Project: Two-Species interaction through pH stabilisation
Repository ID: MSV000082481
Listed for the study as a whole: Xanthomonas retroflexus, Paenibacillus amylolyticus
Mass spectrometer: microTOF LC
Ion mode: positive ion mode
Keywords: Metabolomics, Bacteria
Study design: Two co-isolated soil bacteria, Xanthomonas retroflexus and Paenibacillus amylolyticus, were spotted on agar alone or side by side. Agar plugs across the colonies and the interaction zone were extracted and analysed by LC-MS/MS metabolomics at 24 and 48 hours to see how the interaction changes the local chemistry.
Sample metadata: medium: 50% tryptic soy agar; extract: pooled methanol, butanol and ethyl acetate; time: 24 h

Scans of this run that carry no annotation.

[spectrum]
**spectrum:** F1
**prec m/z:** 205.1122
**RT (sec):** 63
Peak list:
91.076 / 0.08
115.075 / 0.27
117.080 / 0.30
118.086 / 1.00
119.087 / 0.06
130.084 / 0.16
132.099 / 0.17
142.084 / 0.22
143.091 / 0.54
144.098 / 0.30
146.077 / 0.37
159.109 / 0.06
170.075 / 0.12
188.085 / 0.06

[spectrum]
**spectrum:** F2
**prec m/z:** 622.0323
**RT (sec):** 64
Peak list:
287.953 / 0.02
311.957 / 0.02
331.966 / 0.04
351.970 / 0.02
393.975 / 0.05
413.975 / 0.03
415.979 / 0.03
455.994 / 0.04
475.993 / 0.04
477.993 / 0.07
540.010 / 0.15
541.007 / 0.02
558.022 / 0.05
622.031 / 1.00

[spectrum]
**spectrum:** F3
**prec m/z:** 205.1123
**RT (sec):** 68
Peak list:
91.077 / 0.09
115.076 / 0.28
116.079 / 0.07
117.080 / 0.26
118.087 / 1.00
119.088 / 0.06
130.084 / 0.14
132.100 / 0.16
142.084 / 0.24
143.091 / 0.63
144.098 / 0.27
146.079 / 0.49
159.109 / 0.09
170.077 / 0.13

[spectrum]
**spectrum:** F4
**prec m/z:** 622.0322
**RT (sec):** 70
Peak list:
269.954 / 0.02
289.952 / 0.02
331.963 / 0.03
351.973 / 0.03
393.979 / 0.05
413.985 / 0.02
415.985 / 0.02
455.992 / 0.03
475.995 / 0.06
477.993 / 0.10
540.012 / 0.18
541.011 / 0.02
558.017 / 0.05
622.033 / 1.00

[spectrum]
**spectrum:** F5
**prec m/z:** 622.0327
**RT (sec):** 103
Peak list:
289.952 / 0.03
311.957 / 0.02
331.960 / 0.04
351.967 / 0.03
393.971 / 0.06
413.973 / 0.04
415.976 / 0.02
455.989 / 0.03
475.996 / 0.05
477.988 / 0.07
540.007 / 0.17
541.012 / 0.03
558.016 / 0.07
622.029 / 1.00

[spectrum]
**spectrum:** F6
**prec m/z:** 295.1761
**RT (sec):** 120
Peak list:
91.076 / 0.18
107.072 / 0.05
118.085 / 0.06
119.068 / 0.38
120.096 / 0.07
136.095 / 1.00
137.099 / 0.12

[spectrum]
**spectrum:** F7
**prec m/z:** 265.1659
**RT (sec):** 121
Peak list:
103.075 / 0.15
120.101 / 1.00
121.105 / 0.10
166.101 / 0.05
202.122 / 0.05

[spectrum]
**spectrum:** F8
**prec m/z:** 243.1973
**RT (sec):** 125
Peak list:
102.113 / 1.00
103.117 / 0.05
123.135 / 0.14
128.128 / 0.07
184.185 / 0.05

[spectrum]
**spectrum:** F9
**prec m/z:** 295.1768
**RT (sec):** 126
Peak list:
91.075 / 0.25
107.069 / 0.05
118.086 / 0.08
119.070 / 0.32
120.098 / 0.08
136.094 / 1.00
137.096 / 0.08

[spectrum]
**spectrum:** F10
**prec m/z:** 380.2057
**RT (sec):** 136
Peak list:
112.110 / 0.09
130.070 / 0.07
147.091 / 0.05
183.144 / 0.13
200.165 / 0.13
213.097 / 0.10
227.126 / 0.12
255.120 / 0.15
272.146 / 1.00
273.151 / 0.16
315.185 / 0.40
316.187 / 0.10
375.186 / 0.29
376.189 / 0.06

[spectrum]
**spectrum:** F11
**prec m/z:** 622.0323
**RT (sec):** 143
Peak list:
171.098 / 0.03
244.137 / 0.02
331.962 / 0.03
351.967 / 0.02
393.977 / 0.07
413.981 / 0.03
415.978 / 0.04
455.991 / 0.03
475.997 / 0.05
477.991 / 0.09
540.009 / 0.21
541.007 / 0.02
558.021 / 0.06
622.032 / 1.00

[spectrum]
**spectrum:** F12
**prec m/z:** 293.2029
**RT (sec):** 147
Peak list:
99.064 / 0.06
101.046 / 0.04
102.112 / 0.32
123.137 / 0.11
145.067 / 0.34
146.070 / 0.04
202.121 / 1.00
203.127 / 0.09
228.133 / 0.10
284.195 / 0.04
